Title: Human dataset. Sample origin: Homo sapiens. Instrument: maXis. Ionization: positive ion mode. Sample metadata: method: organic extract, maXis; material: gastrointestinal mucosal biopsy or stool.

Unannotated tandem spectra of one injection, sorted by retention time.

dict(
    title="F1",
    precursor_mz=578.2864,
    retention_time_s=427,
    data={393.296: 100.0, 394.297: 25.4, 154.994: 19.6, 173.002: 19.2, 184.052: 14.5, 406.290: 13.6, 319.267: 13.5, 123.106: 9.0, 407.295: 8.7, 98.973: 7.2, 297.212: 5.8, 179.163: 5.3, 320.273: 5.3, 298.217: 4.9, 121.090: 4.8, 189.137: 4.7, 260.029: 4.5, 339.184: 4.4, 478.172: 4.3, 341.269: 4.1, 395.300: 4.0, 473.270: 4.0, 478.289: 3.9, 217.170: 3.8, 538.176: 3.7, 98.994: 3.7, 321.978: 3.7, 576.363: 3.7, 301.115: 3.6, 375.285: 3.6, 357.271: 3.6, 575.259: 3.6, 135.105: 3.5, 265.230: 3.5, 186.001: 3.4, 299.211: 3.4}
)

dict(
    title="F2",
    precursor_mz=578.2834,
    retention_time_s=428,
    data={393.293: 100.0, 173.002: 32.8, 394.295: 31.4, 154.993: 30.0, 184.052: 29.7, 406.288: 26.6, 319.268: 12.4, 106.036: 11.8, 407.286: 11.1, 260.026: 10.5, 301.261: 10.3, 95.073: 9.8, 395.303: 9.0, 98.972: 8.6, 298.208: 8.5, 320.272: 8.3, 393.357: 7.7, 109.089: 7.2, 301.108: 7.0, 297.208: 6.8, 161.117: 6.7, 175.129: 6.5, 501.317: 6.5, 177.146: 6.1, 107.074: 6.0, 185.054: 5.8, 319.726: 5.7, 478.269: 5.7, 294.300: 5.6, 241.942: 5.4, 392.249: 5.2, 426.285: 5.2, 360.289: 5.1, 576.355: 5.1, 185.999: 5.0, 135.027: 5.0}
)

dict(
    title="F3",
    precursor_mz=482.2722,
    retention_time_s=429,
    data={341.268: 100.0, 342.266: 40.4, 310.275: 31.2, 184.053: 20.5, 154.991: 16.6, 339.249: 16.3, 311.279: 11.4, 111.100: 10.5, 142.012: 10.3, 124.002: 10.2, 308.258: 9.3, 340.249: 7.9, 186.121: 7.4, 265.231: 7.3, 338.899: 7.1, 268.072: 7.0, 98.974: 6.9, 158.990: 6.8, 269.082: 6.8, 330.163: 6.8, 249.966: 6.7, 195.099: 6.5, 123.105: 6.4, 169.062: 6.4, 409.049: 6.4, 473.167: 6.3, 98.058: 6.2, 441.241: 6.1, 121.089: 6.0, 137.114: 6.0, 140.054: 6.0, 297.202: 6.0, 359.143: 6.0, 479.231: 6.0, 158.021: 5.8, 385.835: 5.8}
)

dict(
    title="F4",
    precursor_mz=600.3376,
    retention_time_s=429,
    data={184.052: 100.0, 104.096: 26.6, 301.108: 20.7, 600.343: 19.2, 185.056: 14.1, 258.080: 10.9, 283.235: 10.1, 124.986: 7.2, 582.333: 6.8, 302.111: 6.7, 265.222: 5.6, 297.209: 5.3, 149.114: 5.1, 298.210: 5.1, 394.288: 5.1, 513.247: 5.1, 247.216: 4.8, 103.095: 3.8, 170.956: 3.5, 447.169: 3.5, 149.084: 3.4, 199.166: 3.4, 107.076: 3.4, 304.085: 3.4, 341.266: 3.4, 302.150: 3.3, 164.044: 3.3, 433.269: 3.3, 187.003: 3.2, 227.023: 3.2, 135.098: 3.1, 186.060: 3.1, 194.977: 3.1, 181.144: 3.1, 504.284: 3.0, 239.878: 3.0}
)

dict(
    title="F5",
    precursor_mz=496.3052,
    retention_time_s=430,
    data={355.296: 100.0, 184.060: 29.8, 356.298: 23.4, 324.303: 22.4, 104.096: 6.1, 154.998: 5.5, 281.262: 5.5, 339.194: 4.9, 325.307: 4.7, 216.051: 4.6, 496.304: 4.4, 357.297: 4.1, 299.271: 3.7, 321.199: 3.3, 98.976: 3.1, 142.015: 2.8, 109.093: 2.6, 198.039: 2.6, 124.994: 2.5, 99.939: 2.4, 355.021: 2.4, 202.990: 2.3, 339.981: 2.3, 479.324: 2.3, 123.107: 2.3, 376.258: 2.2, 127.143: 2.1, 333.895: 2.1, 178.134: 2.1, 261.244: 2.1, 281.202: 2.1, 258.096: 2.0, 435.255: 2.0, 362.085: 2.0}
)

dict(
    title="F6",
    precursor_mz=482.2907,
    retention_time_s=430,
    data={341.279: 100.0, 310.288: 20.4, 184.062: 14.5, 343.303: 9.5, 342.286: 9.0, 339.265: 8.2, 311.288: 7.0, 173.007: 6.4, 208.897: 5.6, 98.978: 5.2, 139.067: 5.2, 227.164: 5.0, 135.090: 4.9, 223.215: 4.9, 298.153: 4.9, 343.277: 4.9, 393.268: 4.8, 158.145: 4.7, 95.078: 4.6, 139.100: 4.6, 335.164: 4.6, 390.137: 4.6, 190.995: 4.5, 285.266: 4.5, 295.048: 4.5, 179.173: 4.4, 268.858: 4.4, 280.050: 4.4, 366.167: 4.4, 195.085: 4.3, 331.110: 4.3, 111.109: 4.2, 186.064: 4.2, 210.962: 4.2, 282.257: 4.2, 314.006: 4.2}
)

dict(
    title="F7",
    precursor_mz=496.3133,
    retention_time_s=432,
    data={355.301: 100.0, 356.304: 37.4, 324.307: 19.7, 184.062: 13.0, 155.003: 8.1, 173.011: 6.8, 325.313: 6.0, 357.306: 5.6, 142.018: 3.9, 478.302: 3.8, 109.094: 3.5, 123.107: 3.4, 216.053: 3.3, 435.257: 3.2, 104.101: 3.0, 263.258: 3.0, 95.080: 2.7, 313.254: 2.5, 105.105: 2.4, 326.313: 2.2, 137.126: 2.2, 98.072: 2.1, 139.106: 2.1, 384.342: 2.1, 324.073: 2.1, 145.116: 2.1, 99.072: 2.0, 124.117: 2.0}
)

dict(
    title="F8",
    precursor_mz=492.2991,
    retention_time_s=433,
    data={320.301: 100.0, 338.309: 33.9, 321.304: 31.4, 492.297: 21.6, 418.270: 13.3, 339.313: 9.1, 154.994: 8.8, 474.292: 8.2, 355.289: 8.0, 98.974: 5.3, 124.992: 4.5, 322.308: 4.3, 313.178: 4.0, 184.052: 3.7, 216.040: 3.7, 311.156: 3.2, 419.272: 3.2, 340.329: 3.2, 339.184: 3.1, 122.099: 2.8, 364.262: 2.8, 183.056: 2.7, 422.160: 2.7, 340.191: 2.7, 163.139: 2.7, 302.756: 2.6, 136.920: 2.6, 95.076: 2.5, 184.911: 2.5, 204.043: 2.5, 198.034: 2.5, 361.207: 2.5, 459.167: 2.5, 168.163: 2.4, 222.193: 2.4, 111.070: 2.4}
)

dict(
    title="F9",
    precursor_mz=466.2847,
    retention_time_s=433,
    data={294.287: 100.0, 312.295: 35.0, 295.288: 20.8, 466.280: 10.9, 392.255: 10.9, 409.134: 9.3, 154.993: 8.9, 464.263: 7.3, 292.270: 5.8, 311.282: 5.4, 448.278: 5.2, 310.099: 5.2, 325.288: 4.7, 213.099: 4.4, 314.300: 4.4, 449.268: 4.2, 268.956: 4.0, 287.930: 3.9, 313.297: 3.9, 293.273: 3.7, 370.178: 3.7, 176.925: 3.7, 313.020: 3.7, 158.934: 3.6, 353.079: 3.6, 141.040: 3.5, 124.993: 3.5, 237.970: 3.5, 293.187: 3.5, 296.125: 3.4, 156.008: 3.4, 166.054: 3.4, 189.151: 3.4, 203.007: 3.4, 98.973: 3.3, 167.005: 3.3}
)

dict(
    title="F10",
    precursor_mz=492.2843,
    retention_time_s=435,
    data={320.291: 100.0, 338.299: 36.8, 321.293: 20.0, 492.283: 15.5, 154.990: 13.4, 339.303: 11.9, 418.255: 8.0, 474.276: 7.3, 322.297: 3.4, 475.277: 3.4, 419.259: 3.0, 184.052: 2.2}
)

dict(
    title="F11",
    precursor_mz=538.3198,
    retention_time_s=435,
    data={184.050: 100.0, 104.093: 21.3, 538.318: 18.4, 520.314: 7.5, 185.053: 6.0, 124.984: 4.8, 355.278: 4.3, 536.344: 4.3, 166.042: 2.9, 258.077: 2.8, 521.317: 2.5, 186.051: 2.3, 478.271: 2.2}
)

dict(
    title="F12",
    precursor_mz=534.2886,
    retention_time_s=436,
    data={184.050: 100.0, 393.287: 63.8, 394.292: 29.4, 104.093: 21.5, 520.306: 15.3, 154.990: 12.9, 216.036: 10.2, 258.078: 7.3, 362.295: 6.5, 97.054: 6.3, 395.290: 5.7, 355.274: 5.5, 109.088: 5.2, 124.983: 5.1, 98.970: 4.9, 504.280: 4.8, 301.259: 4.7, 363.304: 4.7, 288.139: 4.6, 360.151: 4.4, 435.035: 4.4, 478.265: 4.3, 185.119: 4.2, 206.894: 4.2, 284.949: 4.0, 532.339: 3.9, 111.106: 3.8, 137.040: 3.8, 222.170: 3.8, 132.012: 3.8, 224.958: 3.8, 135.098: 3.7, 191.153: 3.7, 147.095: 3.7, 333.235: 3.7, 441.994: 3.6}
)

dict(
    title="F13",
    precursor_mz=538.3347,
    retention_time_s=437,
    data={184.055: 100.0, 104.096: 18.1, 538.335: 16.0, 124.987: 8.4, 185.059: 5.1, 355.287: 4.4, 520.328: 3.9, 394.301: 3.5, 258.084: 3.3, 166.046: 2.2, 162.996: 2.1}
)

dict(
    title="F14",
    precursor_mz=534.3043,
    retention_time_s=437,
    data={184.055: 100.0, 393.297: 79.9, 394.296: 28.4, 104.095: 15.7, 154.992: 12.5, 216.047: 10.6, 362.304: 9.7, 124.988: 8.7, 319.265: 7.7, 516.299: 7.6, 137.121: 7.1, 142.011: 7.1, 149.119: 6.7, 321.178: 6.2, 375.296: 6.1, 363.307: 6.0, 177.144: 5.9, 179.038: 5.8, 390.762: 5.5, 278.067: 5.3, 287.209: 5.3, 109.062: 5.2, 520.333: 5.2, 198.034: 5.2, 164.140: 4.9, 335.126: 4.9, 123.101: 4.9, 166.043: 4.9, 177.115: 4.9, 467.139: 4.9, 504.305: 4.9, 124.034: 4.8, 235.187: 4.8, 258.080: 4.8, 300.163: 4.8, 532.346: 4.8}
)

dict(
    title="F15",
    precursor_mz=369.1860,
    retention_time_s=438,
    data={119.079: 100.0, 135.071: 15.4, 107.079: 14.3, 133.056: 11.6, 120.083: 9.2, 105.064: 7.9, 91.048: 6.4, 117.063: 5.8, 159.107: 5.8, 158.097: 4.0, 103.049: 4.0, 157.091: 4.0, 184.063: 3.9, 134.059: 3.7, 333.146: 3.2, 171.105: 3.0, 118.948: 3.0, 85.998: 2.9, 277.022: 2.9, 60.082: 2.9, 163.140: 2.8, 107.056: 2.6, 310.001: 2.6, 121.060: 2.5, 121.093: 2.4, 174.984: 2.4, 131.072: 2.4, 270.128: 2.4, 297.974: 2.4, 327.203: 2.3, 77.096: 2.3, 223.162: 2.3, 282.261: 2.3, 111.109: 2.3, 123.107: 2.3, 142.153: 2.3}
)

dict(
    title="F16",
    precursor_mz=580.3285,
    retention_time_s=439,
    data={184.061: 100.0, 189.065: 89.2, 439.316: 73.4, 392.272: 48.8, 294.298: 31.4, 301.130: 28.1, 166.055: 22.9, 209.009: 22.0, 105.098: 20.6, 185.067: 20.6, 578.364: 20.6, 251.031: 20.2, 393.266: 18.7, 395.332: 17.9, 577.382: 17.7, 341.288: 17.5, 124.993: 17.0, 307.286: 16.4, 424.688: 16.4, 165.045: 15.8, 211.931: 15.4, 373.174: 15.2, 181.076: 15.0, 535.251: 15.0, 104.101: 14.8, 312.331: 14.6, 479.344: 14.6, 262.132: 14.3, 178.113: 14.1, 246.906: 14.1, 143.059: 13.7, 340.212: 13.7, 119.050: 13.5, 393.315: 13.5, 119.077: 13.3, 158.075: 13.3}
)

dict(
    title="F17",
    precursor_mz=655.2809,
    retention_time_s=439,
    data={599.221: 100.0, 184.062: 80.8, 313.105: 54.8, 655.279: 54.0, 181.016: 41.2, 543.161: 40.0, 283.093: 34.1, 369.160: 29.0, 216.149: 28.8, 239.034: 25.9, 488.104: 24.4, 370.163: 23.9, 185.067: 22.8, 544.162: 22.7, 467.360: 22.5, 119.079: 19.3, 314.108: 18.7, 600.223: 18.7, 393.070: 18.1, 653.385: 17.7, 487.099: 17.2, 157.047: 15.7, 264.251: 15.7, 468.338: 15.5, 137.089: 15.3, 341.288: 15.2, 599.282: 15.0, 243.079: 14.0, 336.029: 13.8, 351.231: 13.8, 459.256: 13.8, 504.309: 13.5, 545.163: 13.5, 323.232: 13.1, 327.206: 12.8, 285.020: 12.6}
)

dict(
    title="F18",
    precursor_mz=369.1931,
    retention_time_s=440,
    data={119.081: 100.0, 107.082: 18.2, 133.061: 12.3, 327.224: 10.1, 135.076: 9.6, 159.112: 8.7, 117.064: 8.1, 111.114: 8.1, 120.084: 7.9, 105.066: 6.5, 103.051: 5.2, 91.050: 4.6, 179.965: 4.6, 207.170: 4.0, 122.101: 3.9, 68.892: 3.8, 136.086: 3.6, 136.929: 3.5, 172.971: 3.5, 194.063: 3.4, 109.099: 3.4, 160.116: 3.4, 197.126: 3.4, 113.093: 3.3, 144.097: 3.3, 290.132: 3.2, 100.971: 3.2, 140.883: 3.1, 309.031: 3.1, 248.872: 3.1, 259.242: 3.1, 269.973: 3.1, 131.080: 3.0, 177.163: 3.0, 165.117: 2.9, 280.066: 2.9}
)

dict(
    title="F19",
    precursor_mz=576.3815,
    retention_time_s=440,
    data={184.066: 100.0, 576.379: 34.2, 104.101: 20.6, 258.098: 8.6, 439.335: 7.9, 124.997: 6.9, 173.075: 5.6, 180.013: 4.9, 185.066: 4.9, 558.367: 4.9, 392.269: 4.7, 559.377: 4.6, 307.193: 4.3, 364.242: 3.8, 256.974: 3.8, 119.089: 3.7, 429.113: 3.7, 534.295: 3.7, 406.302: 3.6, 107.050: 3.6, 106.976: 3.5, 479.810: 3.5, 159.009: 3.4, 166.058: 3.4, 475.770: 3.4, 138.085: 3.4, 215.115: 3.4, 296.683: 3.4, 369.202: 3.4, 94.066: 3.3, 176.143: 3.3, 191.884: 3.3, 209.114: 3.3, 360.171: 3.3, 478.312: 3.3, 210.015: 3.2}
)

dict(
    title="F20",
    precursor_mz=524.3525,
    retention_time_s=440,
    data={184.066: 100.0, 341.292: 58.7, 524.354: 22.1, 124.993: 12.0, 104.102: 10.8, 521.329: 10.3, 506.342: 10.0, 185.068: 9.9, 342.294: 9.1, 155.003: 8.9, 258.101: 6.3, 385.260: 5.9, 95.085: 5.4, 183.112: 5.4, 522.336: 5.0, 383.243: 4.9, 249.256: 4.6, 109.098: 4.5, 336.192: 4.5, 422.274: 4.4, 119.078: 4.4, 186.076: 4.4, 351.189: 4.4, 173.016: 4.2, 133.056: 4.1, 185.836: 4.1, 343.200: 4.1, 381.316: 4.1, 476.255: 4.1, 239.172: 4.0, 386.249: 3.9, 499.204: 3.9, 213.983: 3.9, 452.015: 3.9, 455.177: 3.9, 340.190: 3.8}
)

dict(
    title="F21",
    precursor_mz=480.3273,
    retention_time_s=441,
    data={308.320: 100.0, 341.291: 36.9, 326.329: 31.2, 309.324: 27.6, 477.302: 15.3, 480.327: 15.3, 155.003: 11.5, 310.297: 10.1, 327.330: 10.1, 462.322: 9.9, 136.996: 9.0, 339.277: 8.4, 342.297: 8.3, 341.343: 7.7, 406.292: 7.7, 110.982: 7.1, 213.008: 6.6, 98.982: 6.2, 104.101: 6.2, 184.063: 6.0, 478.300: 5.9, 137.089: 5.2, 117.070: 5.1, 149.129: 5.1, 111.108: 4.7, 142.024: 4.7, 373.169: 4.4, 213.037: 4.1, 350.928: 4.1, 233.069: 4.0, 174.829: 4.0, 340.275: 4.0, 459.210: 4.0, 278.286: 3.9, 124.996: 3.9, 354.789: 3.8}
)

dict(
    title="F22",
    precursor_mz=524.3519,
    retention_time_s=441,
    data={184.066: 100.0, 104.104: 27.5, 341.294: 26.0, 524.357: 16.1, 124.995: 11.7, 185.066: 11.4, 342.300: 8.2, 522.329: 7.8, 173.013: 7.6, 155.002: 7.5, 133.078: 7.2, 109.096: 6.9, 123.112: 6.5, 385.263: 6.5, 98.977: 6.2, 478.368: 6.1, 166.055: 6.1, 156.025: 5.7, 286.991: 5.7, 330.805: 5.7, 104.122: 5.3, 297.104: 5.3, 421.262: 5.3, 383.299: 5.1, 167.964: 4.9, 225.070: 4.9, 272.159: 4.9, 486.004: 4.9, 355.329: 4.6, 129.136: 4.5, 230.793: 4.5, 410.145: 4.4, 163.004: 4.3, 228.971: 4.3, 445.240: 4.3, 521.320: 4.3}
)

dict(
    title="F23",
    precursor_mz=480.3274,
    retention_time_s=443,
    data={308.321: 100.0, 341.292: 59.6, 309.322: 34.4, 326.329: 25.6, 155.005: 23.5, 310.297: 22.6, 213.006: 17.1, 339.275: 16.4, 480.322: 15.5, 342.294: 13.2, 308.287: 12.6, 184.066: 11.2, 138.974: 10.9, 163.006: 10.9, 136.993: 10.7, 98.977: 10.6, 339.211: 10.4, 477.299: 10.2, 327.334: 9.2, 338.269: 8.4, 123.112: 8.3, 357.223: 8.1, 173.024: 7.6, 340.282: 7.6, 120.078: 7.5, 267.988: 7.4, 279.937: 7.3, 313.200: 7.3, 111.110: 7.1, 242.105: 7.1, 311.299: 7.1, 311.703: 7.1, 350.169: 7.1, 327.020: 6.9, 406.293: 6.9, 463.325: 6.9}
)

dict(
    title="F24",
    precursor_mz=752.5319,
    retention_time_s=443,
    data={361.259: 100.0, 184.066: 78.5, 362.264: 26.4, 307.286: 24.2, 392.277: 14.6, 203.174: 13.0, 613.527: 12.0, 294.307: 11.8, 121.099: 10.1, 365.296: 8.9, 491.347: 8.7, 185.068: 8.6, 393.280: 8.3, 186.070: 8.2, 124.991: 7.9, 611.520: 7.7, 312.316: 7.6, 467.357: 7.3, 389.289: 7.2, 117.093: 7.0, 123.110: 7.0, 179.126: 7.0, 453.732: 6.7, 613.567: 6.6, 480.307: 6.5, 191.173: 6.4, 448.306: 6.4, 612.532: 6.3, 267.261: 6.2, 443.769: 6.2, 164.010: 6.1, 266.249: 6.1, 217.190: 6.0, 630.275: 6.0, 613.601: 5.9, 363.264: 5.8}
)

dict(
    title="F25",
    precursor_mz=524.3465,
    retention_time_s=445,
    data={184.064: 100.0, 524.344: 21.1, 341.287: 18.3, 155.002: 13.8, 185.066: 12.5, 354.285: 11.1, 381.322: 10.5, 98.978: 10.0, 342.293: 9.6, 104.102: 8.9, 124.994: 8.5, 521.318: 8.2, 111.111: 7.9, 506.345: 7.4, 181.014: 6.8, 339.200: 6.2, 447.267: 6.2, 504.318: 6.1, 385.255: 5.9, 507.340: 5.9, 313.179: 5.6, 258.096: 5.3, 149.122: 5.2, 522.329: 5.0, 323.017: 5.0, 109.095: 4.9, 154.940: 4.8, 311.069: 4.7, 339.278: 4.7, 166.057: 4.6, 293.194: 4.6, 306.312: 4.6, 137.125: 4.6, 367.077: 4.6, 144.085: 4.5, 150.029: 4.5}
)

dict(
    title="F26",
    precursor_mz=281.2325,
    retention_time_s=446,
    data={149.015: 100.0, 136.925: 32.4, 118.909: 21.2, 150.018: 19.6, 205.183: 16.9, 88.054: 13.0, 154.931: 12.9, 196.073: 11.7, 182.919: 10.7, 128.059: 10.6, 274.005: 10.3, 199.851: 10.0, 179.997: 9.7, 234.139: 9.5, 147.072: 9.4, 133.093: 8.7, 98.881: 8.4, 228.879: 8.4, 165.153: 8.3, 149.039: 8.1, 163.141: 8.1, 174.892: 8.1, 192.950: 8.1, 158.878: 8.0, 198.090: 8.0, 50.025: 7.8, 91.049: 7.8, 157.090: 7.7, 223.121: 7.7, 121.021: 7.5, 129.067: 7.4, 177.150: 7.4, 223.861: 7.4, 97.056: 7.2, 156.879: 7.2, 235.104: 7.2}
)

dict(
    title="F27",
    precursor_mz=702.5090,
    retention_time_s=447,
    data={184.064: 100.0, 339.272: 50.8, 313.260: 20.2, 185.069: 15.0, 561.489: 9.7, 438.278: 8.5, 340.274: 8.3, 365.248: 7.5, 124.990: 6.9, 364.243: 6.5, 564.517: 6.4, 279.254: 6.3, 308.281: 5.7, 149.121: 5.4, 341.274: 5.4, 265.238: 5.1, 266.270: 4.9, 195.094: 4.6, 314.259: 4.5, 292.295: 4.4, 194.013: 4.2, 390.257: 4.2, 155.006: 4.1, 109.094: 4.1, 362.392: 4.1, 186.134: 4.0, 288.106: 3.9, 294.310: 3.8, 97.097: 3.8, 193.034: 3.8, 340.311: 3.8, 350.246: 3.7, 374.913: 3.7, 504.328: 3.7, 88.989: 3.6, 91.045: 3.6}
)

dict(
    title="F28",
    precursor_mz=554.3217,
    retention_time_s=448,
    data={369.321: 100.0, 370.324: 21.5, 155.003: 17.3, 382.316: 14.3, 173.013: 12.4, 98.979: 5.1, 106.044: 5.0, 449.281: 4.8, 295.287: 4.5, 371.324: 3.7, 383.323: 3.1, 260.042: 3.0, 242.028: 2.8, 336.310: 2.7, 137.130: 2.1}
)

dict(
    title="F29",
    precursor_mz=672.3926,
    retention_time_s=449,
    data={184.066: 100.0, 489.335: 82.2, 613.322: 81.4, 490.336: 37.7, 614.324: 32.8, 672.389: 30.6, 146.973: 29.7, 467.351: 12.7, 239.918: 12.3, 264.251: 11.7, 283.189: 11.7, 599.209: 11.0, 489.399: 10.4, 183.862: 10.1, 56.040: 9.9, 99.075: 9.9, 412.339: 9.9, 425.189: 9.9, 220.096: 9.1, 133.055: 8.9, 479.359: 8.9, 441.220: 8.8, 518.300: 8.8, 246.993: 8.7, 265.234: 8.7, 204.107: 8.6, 489.456: 8.6, 478.304: 8.4, 522.771: 8.4, 215.111: 8.2, 283.952: 8.2, 299.072: 8.2, 580.186: 8.0, 477.211: 7.9, 581.351: 7.9, 211.907: 7.8}
)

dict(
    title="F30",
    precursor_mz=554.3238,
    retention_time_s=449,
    data={369.321: 100.0, 370.324: 23.8, 155.003: 19.3, 173.013: 14.5, 382.316: 13.3, 98.980: 8.3, 106.044: 5.0, 449.283: 4.6, 371.328: 3.8, 109.095: 3.7, 383.320: 2.9, 295.287: 2.6, 260.043: 2.6, 95.081: 2.2, 111.112: 2.2}
)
